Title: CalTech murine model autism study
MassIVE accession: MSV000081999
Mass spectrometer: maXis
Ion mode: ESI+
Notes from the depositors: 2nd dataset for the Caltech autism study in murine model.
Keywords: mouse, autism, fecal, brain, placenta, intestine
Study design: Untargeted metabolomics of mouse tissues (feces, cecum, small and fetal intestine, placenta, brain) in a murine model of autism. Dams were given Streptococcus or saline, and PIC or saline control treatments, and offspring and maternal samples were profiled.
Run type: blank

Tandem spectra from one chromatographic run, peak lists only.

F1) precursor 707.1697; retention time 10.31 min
mass_to_charge = { 223.0680, 225.0476, 226.0549, 268.0007, 284.8262, 285.0066, 287.0130, 298.0889, 300.0784, 301.0603, 302.7462, 312.0828, 355.0714, 356.0528, 357.0686, 360.0447, 361.0606, 371.1116, 372.1019, 373.1030, 385.7820, 392.2422, 420.7212, 432.1178, 445.1208, 593.2599, 685.9970, 707.1714 };
h = { 7, 7, 5, 6, 5, 8, 9, 6, 6, 14, 4, 5, 14, 5, 14, 5, 4, 6, 9, 17, 6, 5, 4, 4, 7, 7, 5, 100 };

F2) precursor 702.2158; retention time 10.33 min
mass_to_charge = { 135.0056, 168.0538, 184.8900, 223.0694, 224.0662, 225.0513, 266.9973, 281.0524, 283.0420, 285.0154, 297.0875, 299.0625, 341.0172, 355.0705, 356.0756, 357.0600, 359.0313, 371.1007, 372.1010, 429.0873, 445.1212, 446.1195, 596.7747, 668.1631, 698.4600, 698.9523, 699.4669, 702.2117 };
h = { 13, 16, 12, 21, 18, 18, 18, 16, 13, 40, 24, 58, 12, 100, 35, 13, 46, 74, 19, 39, 45, 11, 12, 12, 12, 52, 17, 13 };

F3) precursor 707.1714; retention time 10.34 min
mass_to_charge = { 80.9534, 87.0432, 167.0584, 175.1299, 225.0524, 226.0603, 283.0457, 285.0094, 286.9988, 298.1073, 299.0764, 300.0609, 355.0640, 355.0900, 356.0634, 357.0630, 358.0660, 371.0936, 372.1010, 373.0948, 391.1117, 430.0833, 431.0739, 447.1223, 448.1223, 644.5732, 705.4636, 707.1732 };
h = { 3, 9, 4, 4, 6, 4, 4, 5, 4, 6, 4, 9, 4, 3, 3, 5, 3, 11, 15, 4, 3, 4, 5, 11, 7, 3, 7, 100 };

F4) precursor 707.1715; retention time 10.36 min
mass_to_charge = { 82.9443, 87.0439, 126.0529, 161.9767, 184.8900, 185.0678, 226.0496, 256.0881, 284.0289, 285.8152, 297.0757, 301.0544, 337.1230, 339.2926, 353.8872, 356.0688, 357.0661, 361.0324, 365.3056, 373.0865, 377.8026, 384.0443, 429.0863, 447.1282, 503.2533, 600.1837, 637.7083, 707.1702 };
h = { 7, 13, 8, 6, 12, 7, 6, 7, 6, 7, 6, 14, 6, 7, 7, 13, 11, 19, 7, 6, 8, 7, 17, 14, 8, 10, 6, 100 };

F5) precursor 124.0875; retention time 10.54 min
mass_to_charge = { 116.9710, 124.0867 };
h = { 4, 100 };

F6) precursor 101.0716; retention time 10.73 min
mass_to_charge = { 98.0075, 101.0717 };
h = { 12, 100 };

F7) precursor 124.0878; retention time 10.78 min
mass_to_charge = { 123.0551, 123.0949, 123.9710, 124.0875 };
h = { 6, 10, 5, 100 };

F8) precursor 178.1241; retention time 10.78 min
mass_to_charge = { 119.0485, 135.9248, 136.1106, 158.1042, 178.1246 };
h = { 5, 14, 8, 7, 100 };

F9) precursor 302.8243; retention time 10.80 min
mass_to_charge = { 80.9449, 117.0494, 130.0509, 138.9067, 159.1154, 162.9053, 163.9097, 171.9456, 175.9597, 180.9182, 184.8847, 212.2388, 231.8624, 239.0921, 242.8406, 247.1723, 254.8787, 259.0553, 263.7802, 278.9299, 283.2567, 284.8188, 286.8573, 301.0720, 301.1420, 301.1665, 301.1943, 301.2933 };
h = { 40, 27, 16, 20, 28, 100, 27, 19, 16, 20, 32, 22, 20, 27, 26, 25, 17, 23, 20, 23, 31, 54, 23, 21, 29, 79, 75, 29 };

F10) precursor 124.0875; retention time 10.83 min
mass_to_charge = { 107.0599, 108.0759, 115.9674, 120.9704, 124.0883 };
h = { 2, 2, 3, 2, 100 };

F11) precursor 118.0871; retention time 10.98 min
mass_to_charge = { 76.9355, 118.0865 };
h = { 4, 100 };

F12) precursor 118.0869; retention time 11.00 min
mass_to_charge = { 116.9724, 117.0780, 117.1127, 117.9530, 118.0882 };
h = { 24, 9, 14, 14, 100 };
